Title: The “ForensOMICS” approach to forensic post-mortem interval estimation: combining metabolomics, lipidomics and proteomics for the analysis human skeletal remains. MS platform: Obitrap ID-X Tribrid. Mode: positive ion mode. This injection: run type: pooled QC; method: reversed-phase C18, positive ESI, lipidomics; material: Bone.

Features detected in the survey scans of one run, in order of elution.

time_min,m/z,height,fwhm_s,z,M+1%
3.97,902.125,4.3e5,11,-,-
3.97,619.437,4.1e5,10,-,-
3.97,473.318,4.1e5,3,-,-
3.97,822.569,3.5e5,11,-,-
3.98,639.456,1.4e6,5,1,30
3.98,840.653,1.0e6,13,1,46
3.98,1036.681,1.0e6,6,1,70
3.98,1017.641,7.4e5,5,1,63
3.98,838.638,5.9e5,18,1,66
3.98,1008.735,5.4e5,12,1,44
3.98,966.720,4.3e5,11,1,43
3.98,633.446,4.3e5,5,-,-
3.98,950.726,3.9e5,12,-,-
4.00,513.415,8.9e5,9,1,26
4.00,489.313,8.0e5,6,-,-
4.00,506.339,3.5e5,4,-,-
4.02,441.355,5.7e5,5,-,-
4.02,561.535,5.1e5,7,-,-
4.02,836.623,4.1e5,11,-,-
4.03,682.525,9.3e5,12,1,52
4.03,534.370,9.0e5,5,1,33
4.03,620.523,3.9e5,7,1,46
4.04,685.542,3.9e5,12,-,-
4.05,508.457,1.0e6,10,1,34
4.05,703.707,8.4e5,4,1,37
4.05,397.415,5.0e5,6,-,-
4.05,994.752,3.9e5,22,-,-
4.05,882.664,3.7e5,12,-,-
4.06,679.536,1.7e6,7,1,40
4.07,696.564,1.3e6,6,1,39
4.10,684.539,8.2e5,12,-,-
4.13,750.609,1.4e6,7,1,52
4.13,710.556,1.1e6,11,1,44
4.13,722.579,6.4e5,7,1,40
4.13,705.551,5.3e5,7,1,47
4.14,510.436,4.1e5,4,-,-
4.16,596.509,1.2e6,5,1,34
4.16,566.498,8.2e5,9,-,-
4.24,559.472,5.7e5,7,1,34
4.24,620.491,5.3e5,8,1,34
4.25,617.474,1.5e6,5,1,47
4.25,549.415,1.4e6,45,-,-
4.25,557.914,6.2e5,21,-,-
4.25,991.625,5.2e5,7,1,59
4.25,622.539,4.9e5,16,-,-
4.25,866.669,4.8e5,16,1,46
4.25,538.446,4.6e5,5,-,-
4.25,1020.768,4.4e5,6,1,68
4.25,534.052,4.1e5,34,-,-
4.25,513.888,4.0e5,17,-,-
4.25,549.062,3.9e5,4,-,-
4.25,580.429,3.8e5,6,-,-
4.27,642.529,4.7e5,9,1,55
4.28,693.552,1.7e6,5,1,50
4.28,710.578,1.2e6,5,1,48
4.28,624.253,5.9e5,7,1,60
4.28,519.138,4.4e5,6,-,-
4.28,902.125,3.7e5,16,-,-
4.29,552.483,7.2e5,7,1,42
4.29,626.534,6.9e5,8,1,31
4.29,505.389,6.7e5,10,-,-
4.29,673.528,4.7e5,7,1,62
4.29,622.104,4.4e5,5,-,-
4.29,800.561,3.8e5,5,-,-
4.33,719.567,6.5e5,7,1,56
4.34,764.625,1.9e6,5,1,51
4.34,859.603,1.1e6,6,1,51
4.34,736.594,9.4e5,7,1,46
4.34,624.541,5.7e5,7,1,33
4.40,422.384,6.5e5,20,1,27
4.40,378.358,6.1e5,13,-,-
4.40,510.436,5.2e5,11,1,33
4.40,466.410,5.0e5,13,-,-
4.40,640.514,3.6e5,11,1,46
4.41,527.402,9.8e5,44,-,-
4.41,492.405,5.5e5,13,1,40
4.41,669.548,5.4e5,26,-,-
4.41,588.461,4.5e5,6,1,34
4.42,513.386,6.2e5,25,-,-
4.44,508.457,7.4e5,6,1,30
4.44,612.162,6.3e5,12,1,56
4.44,647.484,4.4e5,10,1,47
4.45,670.560,8.7e5,11,1,46
4.47,421.322,5.0e5,21,-,-
4.47,457.271,3.6e5,11,-,-
4.48,652.550,3.5e5,10,-,-
4.49,668.545,1.2e6,24,-,-
4.49,483.376,5.1e5,39,-,-
4.49,620.524,4.2e5,11,1,34
4.54,697.579,5.4e5,22,1,25
4.55,673.499,1.0e6,14,-,-
4.55,675.675,6.6e5,5,1,58
4.55,447.347,4.1e5,13,-,-
4.55,666.530,7.6e5,27,-,-
4.56,550.347,3.7e5,6,1,36
4.60,464.431,4.5e5,6,1,36
4.63,697.609,3.5e5,6,-,-
4.64,592.493,1.2e6,6,-,-
4.64,696.576,1.2e6,22,-,-
4.64,368.352,3.8e5,6,-,-
